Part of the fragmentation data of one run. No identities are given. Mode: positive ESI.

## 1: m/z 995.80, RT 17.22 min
# major (20-50%)
841.5303 862.5785 863.5331 907.5563 909.5862 977.6802
# dominant (above 50% of base peak)
908.6201 966.5193 967.6476 976.5957

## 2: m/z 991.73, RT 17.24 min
# major (20-50%)
654.5132 860.5592 864.5232 890.6077 906.5476 964.7185 973.5922
# dominant (above 50% of base peak)
838.6226 905.4891 963.6296

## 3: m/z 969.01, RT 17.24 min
# minor (5-20%)
281.3034 497.2040 838.4938 842.3866 856.4784 925.3342
# major (20-50%)
592.1610 649.4210 667.2720
# dominant (above 50% of base peak)
951.5431

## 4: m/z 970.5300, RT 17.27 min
# minor (5-20%)
593.2639 649.5089 667.3278 842.3024 843.3337 925.3767 926.4598
# major (20-50%)
592.2449
# dominant (above 50% of base peak)
951.6200 952.6222

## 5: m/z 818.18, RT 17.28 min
# major (20-50%)
602.4364 637.5916 654.6088 691.4491 800.4868
# dominant (above 50% of base peak)
478.3683 576.3795 591.4414 677.4631 687.4070

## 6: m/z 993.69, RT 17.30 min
# major (20-50%)
839.6028 860.7697 861.6464 865.6058 907.5730 965.6317 975.6036
# dominant (above 50% of base peak)
906.4750 964.5896 974.5691

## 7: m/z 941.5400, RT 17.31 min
# minor (5-20%)
370.3149 774.7894 824.2611
# major (20-50%)
551.4871 649.4197 827.5707 923.5402
# dominant (above 50% of base peak)
281.2838 497.1702 667.4299

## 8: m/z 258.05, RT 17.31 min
# minor (5-20%)
89.9913 188.0351 223.2663 229.1497 240.9556
# major (20-50%)
184.9301 214.0756
# dominant (above 50% of base peak)
87.9253 88.9630 240.2490

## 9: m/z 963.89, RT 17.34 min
# major (20-50%)
832.5631 850.5392 878.5913 893.4916 906.5277 936.7039 945.5828
# dominant (above 50% of base peak)
810.5413 877.5845 935.5765

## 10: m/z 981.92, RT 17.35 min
# major (20-50%)
665.3912 666.4274 751.4297 752.5782 753.4926 850.7030 895.6451
# dominant (above 50% of base peak)
497.3115 953.5316 963.7081

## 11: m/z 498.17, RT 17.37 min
# trace (below 5%)
426.0374 431.1692 432.9722 489.4406
# minor (5-20%)
340.3709 348.3427 462.2636
# major (20-50%)
432.0132 488.5021
# dominant (above 50% of base peak)
383.4323

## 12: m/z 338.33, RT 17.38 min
# trace (below 5%)
132.0191 170.0394 282.3165
# minor (5-20%)
179.1630 189.1167
# major (20-50%)
207.1389 274.1919
# dominant (above 50% of base peak)
113.9163 292.2122 320.1761

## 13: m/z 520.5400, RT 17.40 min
# trace (below 5%)
324.1498 430.2950 449.3751 503.3300
# minor (5-20%)
308.1938 381.2897
# major (20-50%)
448.2943 502.3070
# dominant (above 50% of base peak)
380.2138

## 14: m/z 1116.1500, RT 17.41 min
# trace (below 5%)
855.3689 886.2875 978.9916
# minor (5-20%)
444.1533 462.1696 655.2712 979.6487 1098.1425
# major (20-50%)
872.8707
# dominant (above 50% of base peak)
873.5050

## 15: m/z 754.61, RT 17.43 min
# trace (below 5%)
508.3974
# minor (5-20%)
623.4918
# major (20-50%)
622.4719 641.3995
# dominant (above 50% of base peak)
640.4552

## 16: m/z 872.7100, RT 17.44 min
# minor (5-20%)
425.1792 611.4082 643.2295 801.3585
# major (20-50%)
380.9340 506.5471 599.1035 696.6403 855.5369
# dominant (above 50% of base peak)
655.3911

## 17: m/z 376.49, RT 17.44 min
# trace (below 5%)
153.0291 209.0294
# minor (5-20%)
176.0755 190.0838
# dominant (above 50% of base peak)
151.9538 207.9767

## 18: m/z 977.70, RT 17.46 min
# major (20-50%)
596.4926 664.5132 750.5494 891.4276 950.6747 960.5568
# dominant (above 50% of base peak)
663.4460 749.5228 949.5665 959.6005

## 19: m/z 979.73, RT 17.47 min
# major (20-50%)
663.4530 749.6643 751.5576 951.6169 961.6155
# dominant (above 50% of base peak)
664.5190 750.5701 892.5911 950.5369 960.5797

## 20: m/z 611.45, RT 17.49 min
# trace (below 5%)
494.3942 579.2888
# minor (5-20%)
539.3154 551.2893 566.6671
# major (20-50%)
537.4343 538.3783 565.3648 568.4011
# dominant (above 50% of base peak)
567.4482

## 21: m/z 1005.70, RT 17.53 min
# major (20-50%)
878.4946 935.5597 978.6929 988.5945
# dominant (above 50% of base peak)
852.6541 874.5675 919.5364 920.6575 977.6338 987.6359

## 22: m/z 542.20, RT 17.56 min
# trace (below 5%)
303.1562 356.2959 409.3314 451.9064
# minor (5-20%)
469.5705
# major (20-50%)
302.1892 385.9332 523.5263
# dominant (above 50% of base peak)
470.2411 524.1948

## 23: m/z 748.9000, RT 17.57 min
# minor (5-20%)
434.3513 596.6736 628.4034 676.7115
# major (20-50%)
412.3466 606.2685 713.6661 720.1901 732.6844
# dominant (above 50% of base peak)
731.5386

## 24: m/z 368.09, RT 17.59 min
# minor (5-20%)
232.2797 256.2150 260.3211 296.3092 326.2571 353.6891 354.3067
# major (20-50%)
205.1229
# dominant (above 50% of base peak)
350.1344 359.2139

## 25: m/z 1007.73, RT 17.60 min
# major (20-50%)
853.6838 874.6366 875.5771 879.6196 921.6117 936.6184 979.6631
# dominant (above 50% of base peak)
920.5709 978.5846 988.5857

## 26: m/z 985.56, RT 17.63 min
# trace (below 5%)
593.2801
# minor (5-20%)
606.2952 607.2060 682.3857 843.4182 857.3510 940.4480 965.9310
# major (20-50%)
967.7084
# dominant (above 50% of base peak)
966.5824

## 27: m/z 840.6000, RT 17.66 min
# trace (below 5%)
408.3453 594.4559
# minor (5-20%)
741.5453
# major (20-50%)
695.5223 740.4531
# dominant (above 50% of base peak)
694.4631

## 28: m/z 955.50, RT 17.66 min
# trace (below 5%)
505.2811 658.2947 689.3760 785.4607
# minor (5-20%)
649.5446 667.3177 824.5569 828.4597 842.3423
# dominant (above 50% of base peak)
937.5636

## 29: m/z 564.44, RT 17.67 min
# minor (5-20%)
324.2651 396.1975 408.2489 474.3037 493.4150 528.3505
# major (20-50%)
380.2344 547.3401
# dominant (above 50% of base peak)
492.3177 546.3007

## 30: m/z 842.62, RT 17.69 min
# trace (below 5%)
595.4812 697.6274
# minor (5-20%)
740.5712 742.5061
# major (20-50%)
694.6479 696.5056 741.5194
# dominant (above 50% of base peak)
695.5043

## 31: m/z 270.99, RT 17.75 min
# major (20-50%)
95.0297 109.0330 163.0767 243.0920
# dominant (above 50% of base peak)
171.2076 175.0601 215.1815 228.8960 239.2030 253.1077

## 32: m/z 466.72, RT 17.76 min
# minor (5-20%)
145.0849 160.0648 241.2005 323.2632 370.4196 431.4235 435.2949 437.2668 457.2968
# dominant (above 50% of base peak)
448.2871

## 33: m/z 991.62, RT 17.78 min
# major (20-50%)
749.5251 860.5702 864.5309 906.5526 964.6226 974.5541
# dominant (above 50% of base peak)
838.6127 905.5095 963.6119 973.5797

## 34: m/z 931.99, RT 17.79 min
# major (20-50%)
332.8052 564.7141 717.1016 720.2894 899.3618
# dominant (above 50% of base peak)
625.2544 769.3936 859.5084 913.2628 914.8683

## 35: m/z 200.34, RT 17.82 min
# trace (below 5%)
83.0505 100.0710
# minor (5-20%)
70.9167 73.9096 130.1012 144.0143 158.1288
# major (20-50%)
116.0441
# dominant (above 50% of base peak)
87.9138 101.9399

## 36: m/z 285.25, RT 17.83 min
# minor (5-20%)
102.0514 229.0598 239.1639 241.2590
# major (20-50%)
223.1604 235.1108 252.9648 269.9875
# dominant (above 50% of base peak)
266.9511 270.9067

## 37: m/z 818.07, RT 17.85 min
# minor (5-20%)
391.3791 679.3518 695.5615 742.3829 761.4089 774.4030 799.0814
# major (20-50%)
715.6490 760.4958
# dominant (above 50% of base peak)
714.5265

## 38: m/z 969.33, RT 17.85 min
# trace (below 5%)
497.2271 519.3009 649.3431
# minor (5-20%)
592.2594 667.2845 753.1766 842.3231 856.3931 925.2583
# dominant (above 50% of base peak)
951.5597

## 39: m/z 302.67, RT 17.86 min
# major (20-50%)
201.0079 201.8339 214.9698 256.1490 267.1897 271.1688
# dominant (above 50% of base peak)
217.1008 243.1672 284.1141 285.1786

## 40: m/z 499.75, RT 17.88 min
# minor (5-20%)
177.2207 427.3570 463.5666 482.1831 483.0142 484.2565
# major (20-50%)
440.2735 467.3969 481.1004
# dominant (above 50% of base peak)
439.2484

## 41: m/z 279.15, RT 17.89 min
# minor (5-20%)
204.1619 261.0878
# major (20-50%)
149.0075
# dominant (above 50% of base peak)
204.7643

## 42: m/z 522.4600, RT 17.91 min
# trace (below 5%)
184.0105 283.2252
# minor (5-20%)
282.1607 355.1894 451.3921 505.2975
# major (20-50%)
450.2816 504.2845
# dominant (above 50% of base peak)
354.1670

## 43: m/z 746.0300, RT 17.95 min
# major (20-50%)
609.1133 614.6190 627.6012 669.3978 710.1783
# dominant (above 50% of base peak)
570.2714 594.9454 709.1877 727.0679 728.4569

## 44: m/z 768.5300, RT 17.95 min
# trace (below 5%)
522.2579 540.4037 635.7602
# minor (5-20%)
637.5157
# major (20-50%)
636.5049 655.4479
# dominant (above 50% of base peak)
654.3812

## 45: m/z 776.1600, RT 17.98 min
# major (20-50%)
556.5215 664.5214 693.3596 716.3854 758.3906 768.1132
# dominant (above 50% of base peak)
607.1320 662.3771 743.7269 757.3549

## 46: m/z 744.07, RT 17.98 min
# minor (5-20%)
461.9879
# major (20-50%)
487.2444 594.2987 599.5591 615.2302 707.7898 712.2316
# dominant (above 50% of base peak)
486.2978 711.4125 725.4236

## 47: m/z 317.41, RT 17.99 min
# minor (5-20%)
107.0164 165.1360 255.3063 259.1359 284.9690
# major (20-50%)
159.0898 239.2185 281.3014
# dominant (above 50% of base peak)
106.0235 299.0105

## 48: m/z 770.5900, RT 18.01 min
# trace (below 5%)
523.4130 657.4805
# minor (5-20%)
636.7220
# major (20-50%)
637.5573 638.4534 654.6309
# dominant (above 50% of base peak)
655.4948 656.3989

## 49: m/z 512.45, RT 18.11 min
# minor (5-20%)
252.9623 482.7476 485.3111 498.5096
# major (20-50%)
266.2691 480.4091 483.5540 495.1537 497.4592
# dominant (above 50% of base peak)
469.2739

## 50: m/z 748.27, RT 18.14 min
# trace (below 5%)
729.5026
# minor (5-20%)
597.2788 616.3591
# major (20-50%)
614.5645
# dominant (above 50% of base peak)
615.2849

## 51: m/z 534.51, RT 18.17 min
# trace (below 5%)
324.1646 366.2047 444.3936
# minor (5-20%)
308.1477 381.3177 463.3777 517.3169
# major (20-50%)
462.3128 516.2966
# dominant (above 50% of base peak)
380.2529

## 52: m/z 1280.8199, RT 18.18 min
# major (20-50%)
526.1553 669.6772 857.4774 1112.6473 1147.4054 1167.4226 1262.4476
# dominant (above 50% of base peak)
768.2866 769.2310 785.2301

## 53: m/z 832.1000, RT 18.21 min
# major (20-50%)
552.0856 717.2379 718.1714 721.6316 795.4553 800.2717
# dominant (above 50% of base peak)
739.0250 740.2137 799.4860 813.3929

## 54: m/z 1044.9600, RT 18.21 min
# major (20-50%)
901.3126 947.5675 948.2828 965.7677 995.9395 1026.7003 1027.7676
# dominant (above 50% of base peak)
955.6161 973.3903 1009.2582

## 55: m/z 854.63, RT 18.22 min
# trace (below 5%)
422.2745
# minor (5-20%)
594.4811 741.6125
# major (20-50%)
709.5231 740.4709
# dominant (above 50% of base peak)
708.4762

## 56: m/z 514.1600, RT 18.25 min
# minor (5-20%)
470.2661 483.3840 485.5162 487.3459 499.4356 500.3005 503.1684
# major (20-50%)
471.1697 496.2683
# dominant (above 50% of base peak)
495.2570

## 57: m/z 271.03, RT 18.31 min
# major (20-50%)
88.1197 119.0548 161.1283 228.8698
# dominant (above 50% of base peak)
131.0665 146.8585 159.0076 173.0816 215.1149 253.3105

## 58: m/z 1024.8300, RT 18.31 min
# minor (5-20%)
573.2618 757.3413 785.4221 856.6227 857.3240 913.7499 952.8402
# major (20-50%)
911.0919 993.3328
# dominant (above 50% of base peak)
953.5137

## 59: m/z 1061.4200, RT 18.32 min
# trace (below 5%)
893.1537 1043.2323
# minor (5-20%)
821.1841 889.2334 971.2938 988.8086
# major (20-50%)
550.1252 622.1198 917.2279
# dominant (above 50% of base peak)
989.4508

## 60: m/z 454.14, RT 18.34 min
# minor (5-20%)
381.3647
# major (20-50%)
227.1348 355.2142 404.4958 418.4232
# dominant (above 50% of base peak)
341.2980 416.3745 421.9908 436.2856 440.3129

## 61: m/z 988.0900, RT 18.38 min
# minor (5-20%)
534.5732 783.3004 797.3834 916.2887
# major (20-50%)
854.7189 873.2659 897.4280 915.2733 969.1971
# dominant (above 50% of base peak)
494.3487

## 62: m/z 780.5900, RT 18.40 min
# trace (below 5%)
308.2672 616.4687 709.3864 763.5782
# minor (5-20%)
380.2023 635.4939 708.3935 762.4418
# dominant (above 50% of base peak)
634.4128

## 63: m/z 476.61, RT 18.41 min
# trace (below 5%)
252.0693
# minor (5-20%)
194.0241 309.1729 345.2736 363.2591 459.3428
# major (20-50%)
344.2683 362.2307
# dominant (above 50% of base peak)
308.1566 458.3189

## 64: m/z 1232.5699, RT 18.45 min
# dominant (above 50% of base peak)
716.5532 717.4100 718.3467 719.3168 802.6853 822.6060 988.3477 1111.3824 1160.3450 1187.2899

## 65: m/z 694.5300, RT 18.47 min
# trace (below 5%)
409.3301 480.3774 677.4630
# minor (5-20%)
308.1734 408.2930 676.4210
# major (20-50%)
595.4220
# dominant (above 50% of base peak)
594.4821

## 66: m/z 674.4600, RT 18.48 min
# trace (below 5%)
619.3922
# minor (5-20%)
638.4388
# major (20-50%)
656.3082
# dominant (above 50% of base peak)
637.3068 655.2915

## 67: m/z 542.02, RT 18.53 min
# minor (5-20%)
204.9120 423.2773 513.4786
# major (20-50%)
409.1541 413.3460 468.1492 469.0815 497.2473 524.2994
# dominant (above 50% of base peak)
470.3242

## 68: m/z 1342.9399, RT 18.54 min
# minor (5-20%)
802.4821 803.1884 1138.7522 1156.3564 1172.8925 1271.1202 1324.5873
# major (20-50%)
1207.4821
# dominant (above 50% of base peak)
1205.4180 1206.3372

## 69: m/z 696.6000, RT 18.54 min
# trace (below 5%)
308.2213 309.2198 481.4113 678.4362
# minor (5-20%)
408.2772 409.2455 594.4160 677.4622
# major (20-50%)
596.4678
# dominant (above 50% of base peak)
595.4357

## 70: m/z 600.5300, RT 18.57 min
# minor (5-20%)
319.2137 488.3943 529.2944 582.1958
# major (20-50%)
373.2824 416.2065 528.1996 564.3112
# dominant (above 50% of base peak)
415.1948 487.2840

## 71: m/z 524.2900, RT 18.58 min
# minor (5-20%)
338.3757 388.3675 505.2214
# major (20-50%)
506.2094
# dominant (above 50% of base peak)
292.1121 300.1385 302.1320 320.1336 434.0777 452.2457

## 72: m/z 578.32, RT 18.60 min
# minor (5-20%)
284.1540 328.0762 524.2956 550.2980
# major (20-50%)
210.1255 302.2049 397.1849 399.1001
# dominant (above 50% of base peak)
228.0237 560.2470

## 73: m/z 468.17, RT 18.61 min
# minor (5-20%)
302.2003
# major (20-50%)
167.1397 450.0775
# dominant (above 50% of base peak)
235.8946 264.1021 378.0547

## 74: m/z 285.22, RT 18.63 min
# minor (5-20%)
201.0975 222.9594 235.1143
# major (20-50%)
175.0470 229.1510 253.0860 271.0242
# dominant (above 50% of base peak)
243.1803 267.1727 270.2688

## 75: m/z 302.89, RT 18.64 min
# minor (5-20%)
95.0518 127.0896 187.2322 201.2309 267.2538
# major (20-50%)
173.1490 175.2148 191.0789 209.0873
# dominant (above 50% of base peak)
285.1948

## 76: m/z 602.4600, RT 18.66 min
# minor (5-20%)
374.2789 415.2401 487.3077 489.3676
# major (20-50%)
416.1926 488.3281 529.2393 566.3854
# dominant (above 50% of base peak)
564.2944 565.3551

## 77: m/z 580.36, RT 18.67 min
# minor (5-20%)
211.1784 228.0310 229.1632 303.1435 400.0092 544.1825
# major (20-50%)
210.0999
# dominant (above 50% of base peak)
302.1395 561.2329 562.2395

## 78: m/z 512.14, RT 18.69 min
# minor (5-20%)
355.9960 413.5006 468.3644 504.0142
# major (20-50%)
374.1889 452.2606 481.1563
# dominant (above 50% of base peak)
440.0917 493.1831 494.2318

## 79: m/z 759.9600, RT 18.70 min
# minor (5-20%)
586.4819 624.4221 721.2695 725.3800 741.5634
# major (20-50%)
685.0906 687.1711 724.2174
# dominant (above 50% of base peak)
623.2040 723.0197

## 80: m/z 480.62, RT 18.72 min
# minor (5-20%)
253.1299 425.3737 458.9696
# major (20-50%)
275.7739 408.4188 448.4164 452.0868 453.5354 463.4218
# dominant (above 50% of base peak)
462.4207

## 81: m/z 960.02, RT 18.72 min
# major (20-50%)
548.2096 617.4509 732.2892 812.8617 821.2456 942.6754
# dominant (above 50% of base peak)
832.8741 927.3414 934.9739 941.3337

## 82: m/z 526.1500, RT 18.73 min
# minor (5-20%)
292.2022 302.1675 499.6784 507.8738 508.5882
# major (20-50%)
293.0649 319.9111 434.1803
# dominant (above 50% of base peak)
321.0427 435.0741

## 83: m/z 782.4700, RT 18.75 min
# trace (below 5%)
536.4811 635.6097
# minor (5-20%)
651.4008 654.5424
# major (20-50%)
650.3765 669.4025
# dominant (above 50% of base peak)
668.4003

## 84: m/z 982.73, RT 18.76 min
# trace (below 5%)
502.3502 575.5480
# minor (5-20%)
657.4579 700.4540 785.6022 965.5243
# major (20-50%)
939.7917 964.5392
# dominant (above 50% of base peak)
784.5292 938.6483

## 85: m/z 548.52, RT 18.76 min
# trace (below 5%)
309.2969 324.1298 458.2660
# minor (5-20%)
308.1891 381.2141 477.4016 531.3874
# major (20-50%)
530.3741
# dominant (above 50% of base peak)
380.1979 476.2738

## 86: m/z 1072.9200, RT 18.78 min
# minor (5-20%)
565.3925 580.2102 1001.8671 1030.2245
# major (20-50%)
833.3063 983.6047 1035.7891 1055.5820
# dominant (above 50% of base peak)
929.4114 1001.1373

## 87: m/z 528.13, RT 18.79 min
# minor (5-20%)
285.3301 363.0776 496.5002 514.9457
# major (20-50%)
321.8817 428.8110 495.1606 510.3697
# dominant (above 50% of base peak)
293.6862 509.3972

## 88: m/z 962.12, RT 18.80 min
# minor (5-20%)
410.2988 523.4005 548.4608 745.5472 845.7325 848.6379 863.7030 943.4894
# major (20-50%)
650.4916
# dominant (above 50% of base peak)
773.6110

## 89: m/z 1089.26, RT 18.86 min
# trace (below 5%)
777.2808 921.2684 944.7993 999.4655
# minor (5-20%)
564.1631 849.2887 903.2686
# major (20-50%)
636.2275 945.4530
# dominant (above 50% of base peak)
1017.2841

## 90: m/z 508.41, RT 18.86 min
# trace (below 5%)
189.2150 452.3578
# minor (5-20%)
207.1833 300.0922 418.2809
# major (20-50%)
303.9628 436.2500
# dominant (above 50% of base peak)
276.2449 302.1716

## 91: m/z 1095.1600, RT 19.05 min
# trace (below 5%)
548.4115 641.0856 950.3427 1023.3228
# minor (5-20%)
384.2827 569.7404 1022.2686
# major (20-50%)
498.2563
# dominant (above 50% of base peak)
570.3507

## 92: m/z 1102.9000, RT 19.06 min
# major (20-50%)
646.8732 934.3434 935.2440 1013.3672 1085.4326 1089.3085
# dominant (above 50% of base peak)
1030.7004 1031.6017 1067.4281 1071.4054

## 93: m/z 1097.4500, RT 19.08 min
# trace (below 5%)
548.4454 549.3262 1024.0731
# minor (5-20%)
384.2384 385.2317 499.2801 572.2703
# major (20-50%)
498.1832
# dominant (above 50% of base peak)
570.2086 571.2242

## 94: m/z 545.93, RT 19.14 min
# trace (below 5%)
377.8173 510.3371 525.4995 537.3941
# minor (5-20%)
474.1969 528.5597
# major (20-50%)
509.2959
# dominant (above 50% of base peak)
508.2851 527.5690 536.4590

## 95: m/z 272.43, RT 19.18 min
# minor (5-20%)
100.1091 145.0264 203.0846 244.8768 256.9875 258.2297
# major (20-50%)
199.1912 230.1906
# dominant (above 50% of base peak)
254.2361 255.2086

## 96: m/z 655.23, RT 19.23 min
# minor (5-20%)
536.3358 568.3178 570.3329 596.3698
# major (20-50%)
580.2679 605.2539 636.2023
# dominant (above 50% of base peak)
622.2426 623.3081 637.3277

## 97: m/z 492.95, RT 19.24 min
# major (20-50%)
422.1868 446.3866 448.4543 456.2442 463.4654 479.1642
# dominant (above 50% of base peak)
464.2763 465.4561 474.3047 475.6555

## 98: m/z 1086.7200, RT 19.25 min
# major (20-50%)
628.4973 643.6572 663.7854 801.3420 832.5594 975.6980 977.4561
# dominant (above 50% of base peak)
990.5109 1013.6202 1068.6743

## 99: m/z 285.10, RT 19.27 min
# minor (5-20%)
240.2994
# major (20-50%)
102.1185 229.1612 234.9176 252.8631 255.1111 257.2243
# dominant (above 50% of base peak)
87.8993 267.1946 270.7428

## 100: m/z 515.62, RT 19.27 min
# minor (5-20%)
375.6617 411.4822 444.1942 472.2297 497.6854 498.7383
# major (20-50%)
487.3653
# dominant (above 50% of base peak)
184.9825 259.1627 353.3927

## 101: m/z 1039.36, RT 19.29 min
# major (20-50%)
475.4838 545.4557 966.0482 1002.7675 1006.4777 1007.9427 1020.8743 1024.2346
# dominant (above 50% of base peak)
871.4033 967.3418

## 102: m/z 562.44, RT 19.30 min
# minor (5-20%)
266.1425 322.2057 380.2802 395.3082 490.3057 491.4504 545.2993
# major (20-50%)
338.1052 544.3463
# dominant (above 50% of base peak)
394.1650

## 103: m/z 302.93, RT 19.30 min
# minor (5-20%)
161.1067 175.0840 189.1108 215.1628 241.2562 266.1741
# major (20-50%)
201.0665 257.0972 267.3210
# dominant (above 50% of base peak)
285.2472

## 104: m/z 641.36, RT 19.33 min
# minor (5-20%)
390.1838 553.4683 555.3641 582.4019 608.3711 624.3870
# major (20-50%)
581.2670 609.2875
# dominant (above 50% of base peak)
554.3405 623.2390

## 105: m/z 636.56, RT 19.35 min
# trace (below 5%)
408.3792 423.3582 618.4097
# minor (5-20%)
308.2180 422.2788
# major (20-50%)
523.4058
# dominant (above 50% of base peak)
522.3844

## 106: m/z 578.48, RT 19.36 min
# trace (below 5%)
410.2702 528.3431 561.3497
# minor (5-20%)
323.2842 378.1695 506.2220 560.2616
# major (20-50%)
547.3156
# dominant (above 50% of base peak)
322.1529 546.2753

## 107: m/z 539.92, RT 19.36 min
# minor (5-20%)
239.0191 275.1974 302.2513 508.1553 512.6586 521.1119 521.9669
# dominant (above 50% of base peak)
300.1300 301.1293 507.1583

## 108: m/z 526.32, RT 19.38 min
# minor (5-20%)
237.2679 275.2678 292.2299 319.8629 506.7545
# major (20-50%)
302.2242 508.4801
# dominant (above 50% of base peak)
300.1357 301.1779 507.4493

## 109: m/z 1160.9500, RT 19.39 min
# major (20-50%)
636.3419 721.7851 847.2562 979.6573 1088.9729 1123.6531 1133.7141 1141.6985
# dominant (above 50% of base peak)
1089.5846 1124.5992

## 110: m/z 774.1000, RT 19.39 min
# major (20-50%)
570.0302 606.9855 659.3480 676.5192 692.0694 701.5757 741.4026 756.2999
# dominant (above 50% of base peak)
658.3231 755.4059

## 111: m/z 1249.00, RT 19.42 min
# minor (5-20%)
522.1418 658.2604 1229.9818
# major (20-50%)
636.2272 926.3844 1136.7186 1220.6887 1230.7000
# dominant (above 50% of base peak)
1203.5728 1204.7111

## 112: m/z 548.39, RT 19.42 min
# trace (below 5%)
324.1227 381.2812 458.2895 477.3320 531.3136
# minor (5-20%)
308.1481
# major (20-50%)
476.2878 530.3613
# dominant (above 50% of base peak)
380.1925

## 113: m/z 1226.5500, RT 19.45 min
# minor (5-20%)
536.7756 658.3056 959.7657 978.3744 1096.2400 1112.2692 1181.3691 1189.4817
# major (20-50%)
1208.5033
# dominant (above 50% of base peak)
1207.5266

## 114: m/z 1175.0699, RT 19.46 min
# minor (5-20%)
506.2511 946.1580 1041.3190 1121.1871 1130.5143 1142.4348
# major (20-50%)
947.0908 1061.5447
# dominant (above 50% of base peak)
1059.6360 1060.5220

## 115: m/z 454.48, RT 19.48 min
# minor (5-20%)
315.3930 351.3787 394.1906 398.6667 422.2937 427.5133 439.1167 440.2564
# major (20-50%)
426.1011
# dominant (above 50% of base peak)
436.3357

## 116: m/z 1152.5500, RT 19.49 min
# major (20-50%)
613.1270 814.5828 832.6166 863.4784 923.2107 1082.4554 1119.8938 1134.6876
# dominant (above 50% of base peak)
562.4183 1133.5841

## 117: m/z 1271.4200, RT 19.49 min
# trace (below 5%)
636.4161
# minor (5-20%)
430.4104
# major (20-50%)
544.3591
# dominant (above 50% of base peak)
658.2143

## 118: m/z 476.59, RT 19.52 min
# trace (below 5%)
177.1129 266.1620
# minor (5-20%)
155.0373 253.2380 308.0395
# dominant (above 50% of base peak)
176.0728 252.0704

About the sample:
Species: Okeania plumata
MS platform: LTQ Advantage Max spectrometer
Sample: method: LTQ Advantage Max; material: cyanobacteria
Dataset: Cyanobacteria, Okeania plumata
